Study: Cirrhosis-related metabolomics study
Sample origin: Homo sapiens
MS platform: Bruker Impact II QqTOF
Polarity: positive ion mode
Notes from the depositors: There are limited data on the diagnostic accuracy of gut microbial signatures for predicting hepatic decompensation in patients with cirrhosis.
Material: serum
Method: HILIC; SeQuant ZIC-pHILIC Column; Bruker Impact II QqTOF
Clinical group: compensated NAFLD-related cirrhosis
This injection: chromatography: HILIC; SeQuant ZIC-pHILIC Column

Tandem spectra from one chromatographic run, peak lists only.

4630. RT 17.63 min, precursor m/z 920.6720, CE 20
268.998 = 180
351.002 = 51
433.006 = 408
500.991 = 45
515.009 = 999
516.012 = 102
597.014 = 483
598.015 = 53
679.014 = 362
680.023 = 55
761.017 = 267
762.025 = 45
843.024 = 230
844.027 = 47

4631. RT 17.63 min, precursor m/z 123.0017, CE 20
81.031 = 999

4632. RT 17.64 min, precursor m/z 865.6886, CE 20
186.994 = 142
268.998 = 959
351.003 = 190
433.004 = 712
500.992 = 259
515.008 = 999
516.017 = 173
597.012 = 313
679.015 = 312
761.015 = 150
843.024 = 208

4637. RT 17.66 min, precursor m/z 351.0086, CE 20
104.992 = 999
105.996 = 22
186.994 = 384
268.998 = 211

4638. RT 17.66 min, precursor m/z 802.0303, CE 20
186.995 = 85
268.998 = 506
270.000 = 43
351.001 = 107
433.004 = 759
434.011 = 104
515.008 = 999
516.012 = 140
517.012 = 45
597.013 = 336
598.014 = 55
679.012 = 293
680.015 = 53
761.019 = 156

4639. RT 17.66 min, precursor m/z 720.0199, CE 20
104.992 = 98
186.995 = 177
268.998 = 965
270.000 = 68
351.002 = 172
433.005 = 910
434.010 = 107
515.008 = 999
516.012 = 136
517.016 = 31
597.011 = 307
598.015 = 61
679.013 = 201
680.021 = 43

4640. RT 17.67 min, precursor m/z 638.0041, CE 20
104.993 = 150
186.994 = 270
268.998 = 999
270.002 = 67
351.002 = 126
433.005 = 536
434.010 = 67
515.009 = 531
516.014 = 69
597.013 = 145
598.016 = 23

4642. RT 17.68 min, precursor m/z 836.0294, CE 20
268.999 = 606
351.002 = 130
418.993 = 117
433.006 = 772
500.994 = 274
515.008 = 999
516.013 = 95
582.995 = 127
597.014 = 335
664.995 = 128
679.017 = 300
746.997 = 111
761.020 = 163
828.994 = 122

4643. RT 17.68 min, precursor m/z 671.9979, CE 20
104.993 = 135
186.995 = 223
254.982 = 91
268.998 = 999
270.003 = 72
351.002 = 127
418.988 = 154
433.007 = 652
434.010 = 81
500.993 = 190
515.009 = 509
516.010 = 84
597.014 = 120
664.999 = 85

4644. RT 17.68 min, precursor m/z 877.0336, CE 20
268.998 = 336
418.988 = 127
433.004 = 559
500.990 = 213
515.010 = 999
516.013 = 139
583.000 = 123
597.010 = 293
665.003 = 138
679.016 = 303
747.010 = 114
761.018 = 165
828.996 = 137
843.023 = 223

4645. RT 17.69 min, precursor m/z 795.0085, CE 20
268.998 = 764
351.001 = 194
418.989 = 144
433.005 = 840
434.011 = 87
500.991 = 297
515.007 = 999
516.010 = 149
582.997 = 153
597.012 = 357
664.999 = 133
679.015 = 206
747.000 = 121
761.015 = 143

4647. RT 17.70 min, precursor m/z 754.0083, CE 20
104.992 = 90
186.993 = 107
268.997 = 915
351.000 = 194
418.989 = 188
433.005 = 963
434.009 = 85
500.992 = 342
515.009 = 999
516.013 = 152
582.996 = 124
597.012 = 262
665.001 = 120
679.015 = 205

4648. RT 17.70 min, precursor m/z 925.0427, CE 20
268.998 = 179
351.001 = 51
433.005 = 495
434.009 = 72
515.008 = 999
516.013 = 125
597.012 = 485
598.013 = 86
679.015 = 304
680.016 = 68
761.018 = 315
762.024 = 61
843.020 = 257
844.029 = 60

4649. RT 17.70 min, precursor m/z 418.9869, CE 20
90.977 = 84
104.993 = 999
105.997 = 27
172.978 = 117
186.994 = 565
187.997 = 29
254.982 = 334
255.984 = 28
268.998 = 478
270.002 = 27

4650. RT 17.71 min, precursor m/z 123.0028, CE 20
81.031 = 999

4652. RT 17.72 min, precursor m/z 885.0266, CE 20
268.998 = 372
351.002 = 109
433.006 = 509
434.013 = 79
515.009 = 999
516.012 = 123
597.011 = 461
598.016 = 68
679.016 = 374
680.021 = 70
761.017 = 231
762.019 = 57
843.019 = 244

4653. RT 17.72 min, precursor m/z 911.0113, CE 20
268.998 = 338
433.004 = 594
500.993 = 424
515.007 = 999
582.997 = 302
597.016 = 345
664.998 = 272
679.009 = 259
746.998 = 268
761.013 = 165
911.007 = 433

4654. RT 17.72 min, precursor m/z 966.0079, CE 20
268.999 = 241
433.006 = 485
515.008 = 999
516.013 = 124
597.012 = 446
679.012 = 488
680.019 = 134
761.017 = 273
843.019 = 381
844.027 = 86
925.025 = 259

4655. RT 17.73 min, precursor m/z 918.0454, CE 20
268.998 = 480
351.003 = 100
433.006 = 585
500.993 = 234
515.007 = 999
582.999 = 112
597.014 = 400
598.018 = 97
665.003 = 124
679.015 = 300
747.007 = 121
761.017 = 184
829.007 = 196
843.021 = 342

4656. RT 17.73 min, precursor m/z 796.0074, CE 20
186.994 = 120
268.999 = 819
351.003 = 174
418.991 = 131
433.007 = 828
500.991 = 300
515.010 = 999
516.011 = 172
583.000 = 155
597.013 = 297
665.006 = 97
679.016 = 175
747.003 = 130
761.012 = 117

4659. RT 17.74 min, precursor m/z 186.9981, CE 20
104.993 = 999
105.996 = 23

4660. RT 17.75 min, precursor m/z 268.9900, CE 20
104.992 = 999
105.996 = 22
186.994 = 95

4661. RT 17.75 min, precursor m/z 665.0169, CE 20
186.994 = 111
254.982 = 249
268.998 = 999
270.002 = 76
336.988 = 100
351.003 = 186
418.991 = 263
433.005 = 412
434.009 = 63
500.992 = 761
501.996 = 82
515.008 = 445
516.013 = 73
582.993 = 120

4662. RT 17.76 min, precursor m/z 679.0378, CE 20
104.993 = 82
186.994 = 143
268.998 = 999
270.001 = 64
351.002 = 159
433.006 = 638
434.009 = 69
515.009 = 849
516.013 = 118
517.013 = 32
597.011 = 134

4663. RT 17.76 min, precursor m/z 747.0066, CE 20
186.994 = 99
254.982 = 200
268.999 = 999
270.003 = 106
351.001 = 256
418.989 = 483
433.007 = 850
434.008 = 125
500.991 = 495
515.008 = 614
582.993 = 513
597.011 = 365
665.001 = 233
747.005 = 340

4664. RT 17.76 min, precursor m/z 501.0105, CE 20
90.978 = 29
104.992 = 541
172.979 = 132
186.994 = 698
187.999 = 45
254.982 = 440
268.998 = 999
270.002 = 76
336.986 = 75
351.000 = 80
418.990 = 228
419.991 = 22
433.006 = 154
434.009 = 27

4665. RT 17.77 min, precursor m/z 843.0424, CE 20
268.998 = 259
351.003 = 94
433.006 = 567
434.010 = 84
435.013 = 22
515.009 = 999
516.012 = 161
517.011 = 42
597.011 = 226
598.015 = 31
679.014 = 408
680.019 = 70
761.014 = 115
762.018 = 26

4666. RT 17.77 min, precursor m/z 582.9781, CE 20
104.992 = 180
172.978 = 51
186.994 = 361
254.982 = 336
268.997 = 999
270.001 = 57
336.986 = 32
351.000 = 71
418.989 = 307
433.005 = 305
434.008 = 34
500.992 = 237
501.997 = 37
515.010 = 121

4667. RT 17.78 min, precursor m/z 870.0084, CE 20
268.998 = 734
351.005 = 183
433.006 = 624
500.996 = 324
515.008 = 999
597.016 = 317
679.018 = 328
761.014 = 241
843.022 = 247

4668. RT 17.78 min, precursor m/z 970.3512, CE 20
268.998 = 412
433.005 = 592
515.008 = 999
597.006 = 319
679.018 = 364

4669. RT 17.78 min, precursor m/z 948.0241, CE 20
268.998 = 536
433.005 = 513
500.995 = 230
515.011 = 999
597.015 = 260
679.013 = 409
761.026 = 233
843.016 = 200

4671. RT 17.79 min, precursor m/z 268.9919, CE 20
104.992 = 999
105.996 = 23
186.994 = 98

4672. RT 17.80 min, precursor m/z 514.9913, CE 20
104.992 = 459
186.994 = 738
187.998 = 33
268.998 = 999
270.001 = 68
351.002 = 112
433.006 = 346
434.009 = 39

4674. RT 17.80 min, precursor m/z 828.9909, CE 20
254.981 = 106
268.998 = 487
351.002 = 138
418.993 = 333
433.006 = 784
500.993 = 805
515.008 = 999
516.012 = 160
582.999 = 196
597.013 = 217
665.000 = 457
679.014 = 226
747.007 = 104
761.016 = 102

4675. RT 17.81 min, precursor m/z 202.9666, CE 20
104.993 = 999

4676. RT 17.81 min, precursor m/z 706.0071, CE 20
104.994 = 93
186.994 = 179
254.980 = 131
268.998 = 999
350.998 = 98
418.988 = 164
433.005 = 539
500.994 = 196
515.009 = 480
597.013 = 154

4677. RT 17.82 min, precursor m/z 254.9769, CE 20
90.977 = 264
104.993 = 999
172.978 = 49
186.994 = 48

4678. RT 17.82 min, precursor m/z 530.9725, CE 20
104.993 = 373
120.967 = 636
186.994 = 532
202.967 = 462
268.997 = 975
284.973 = 999
433.003 = 292
448.982 = 519

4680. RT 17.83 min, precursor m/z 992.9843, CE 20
433.007 = 426
500.996 = 359
515.010 = 999
597.014 = 492
664.997 = 609
679.011 = 797
747.000 = 349
829.003 = 495

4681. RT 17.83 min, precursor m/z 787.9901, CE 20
268.997 = 999
351.000 = 323
418.994 = 213
433.006 = 906
500.996 = 309
515.010 = 917
597.012 = 288
679.015 = 317

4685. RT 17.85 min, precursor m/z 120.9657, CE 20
81.031 = 999

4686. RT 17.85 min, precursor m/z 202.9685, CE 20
104.993 = 999

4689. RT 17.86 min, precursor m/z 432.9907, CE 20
104.992 = 999
186.994 = 573
187.997 = 27
268.998 = 622
270.002 = 38

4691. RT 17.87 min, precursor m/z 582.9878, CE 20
104.993 = 188
172.979 = 48
186.993 = 373
254.982 = 372
268.998 = 999
270.001 = 81
351.006 = 66
418.990 = 342
433.005 = 312
434.009 = 36
500.991 = 317
501.996 = 53
515.008 = 109
582.994 = 42

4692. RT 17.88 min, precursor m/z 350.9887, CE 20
104.992 = 999
105.996 = 21
186.994 = 376
268.998 = 203

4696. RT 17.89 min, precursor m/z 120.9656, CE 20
81.031 = 999

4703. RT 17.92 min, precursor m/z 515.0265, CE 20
104.992 = 480
186.994 = 680
187.998 = 34
268.998 = 999
270.002 = 71
351.002 = 117
433.005 = 369
434.010 = 43

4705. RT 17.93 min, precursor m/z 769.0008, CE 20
268.996 = 691
284.973 = 845
433.003 = 971
448.981 = 669
515.006 = 979
530.985 = 999
597.004 = 346
679.017 = 292

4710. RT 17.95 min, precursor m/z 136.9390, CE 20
81.031 = 999

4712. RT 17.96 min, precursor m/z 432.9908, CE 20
104.992 = 999
105.996 = 22
186.994 = 576
187.998 = 26
268.998 = 664
270.002 = 44

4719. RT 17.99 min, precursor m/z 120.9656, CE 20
81.030 = 999

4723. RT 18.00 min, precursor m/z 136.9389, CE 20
81.031 = 999

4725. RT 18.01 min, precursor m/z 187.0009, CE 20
104.993 = 999
105.996 = 23

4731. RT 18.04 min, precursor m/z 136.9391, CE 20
81.031 = 999

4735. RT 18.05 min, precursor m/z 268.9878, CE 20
104.993 = 999
105.996 = 28
186.994 = 102

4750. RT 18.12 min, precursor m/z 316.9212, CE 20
136.939 = 999

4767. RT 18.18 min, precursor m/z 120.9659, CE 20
81.030 = 999

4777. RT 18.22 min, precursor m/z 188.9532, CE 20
104.993 = 999

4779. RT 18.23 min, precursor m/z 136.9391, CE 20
81.031 = 999

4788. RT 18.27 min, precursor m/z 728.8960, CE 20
136.940 = 276
218.942 = 324
284.972 = 452
300.946 = 999
316.920 = 480
382.952 = 323
464.956 = 702
480.926 = 284
546.955 = 752
562.929 = 748
564.931 = 291

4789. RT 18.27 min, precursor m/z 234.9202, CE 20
136.939 = 999

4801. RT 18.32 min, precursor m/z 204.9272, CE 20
104.993 = 321
120.965 = 999

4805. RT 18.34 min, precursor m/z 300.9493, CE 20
120.967 = 45
122.925 = 41
136.939 = 999
137.944 = 24
138.937 = 112
218.943 = 40

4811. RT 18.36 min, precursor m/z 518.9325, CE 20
120.966 = 999
136.939 = 577
202.967 = 681
270.956 = 477
284.971 = 636

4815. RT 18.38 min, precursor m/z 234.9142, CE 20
136.939 = 999

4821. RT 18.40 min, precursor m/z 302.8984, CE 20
120.966 = 46
122.924 = 66
136.940 = 999
138.937 = 164

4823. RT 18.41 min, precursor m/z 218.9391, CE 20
98.976 = 93
136.940 = 999
138.938 = 105

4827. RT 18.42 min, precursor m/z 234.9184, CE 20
136.939 = 999

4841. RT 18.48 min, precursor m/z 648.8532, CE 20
136.938 = 999
300.944 = 818
466.912 = 714

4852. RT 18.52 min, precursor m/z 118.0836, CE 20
118.087 = 999

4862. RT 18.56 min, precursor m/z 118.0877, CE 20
118.086 = 999

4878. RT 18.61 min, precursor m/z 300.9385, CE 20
122.924 = 108
136.940 = 999
138.937 = 110

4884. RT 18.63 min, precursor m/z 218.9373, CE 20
98.975 = 336
136.939 = 999

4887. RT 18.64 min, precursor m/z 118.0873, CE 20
118.086 = 999

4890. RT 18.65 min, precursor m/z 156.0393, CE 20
98.975 = 999

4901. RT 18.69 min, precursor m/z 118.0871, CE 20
118.086 = 999

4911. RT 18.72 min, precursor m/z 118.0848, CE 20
118.086 = 999

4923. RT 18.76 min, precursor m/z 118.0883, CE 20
118.085 = 999

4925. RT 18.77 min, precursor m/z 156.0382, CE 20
98.976 = 999

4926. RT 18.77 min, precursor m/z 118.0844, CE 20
118.087 = 999

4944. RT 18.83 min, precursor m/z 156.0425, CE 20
98.976 = 999

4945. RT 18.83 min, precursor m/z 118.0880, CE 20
118.086 = 999

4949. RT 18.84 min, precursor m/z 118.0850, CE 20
118.086 = 999

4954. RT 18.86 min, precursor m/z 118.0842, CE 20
118.086 = 999

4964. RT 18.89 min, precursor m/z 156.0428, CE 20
98.976 = 999

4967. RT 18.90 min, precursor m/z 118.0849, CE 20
72.081 = 329
118.087 = 999

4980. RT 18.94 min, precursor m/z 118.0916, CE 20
118.086 = 999

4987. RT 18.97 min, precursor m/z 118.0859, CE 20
118.086 = 999

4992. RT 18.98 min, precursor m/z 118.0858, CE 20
118.086 = 999

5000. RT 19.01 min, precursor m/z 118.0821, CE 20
118.086 = 999

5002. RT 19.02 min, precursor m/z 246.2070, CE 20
246.205 = 999
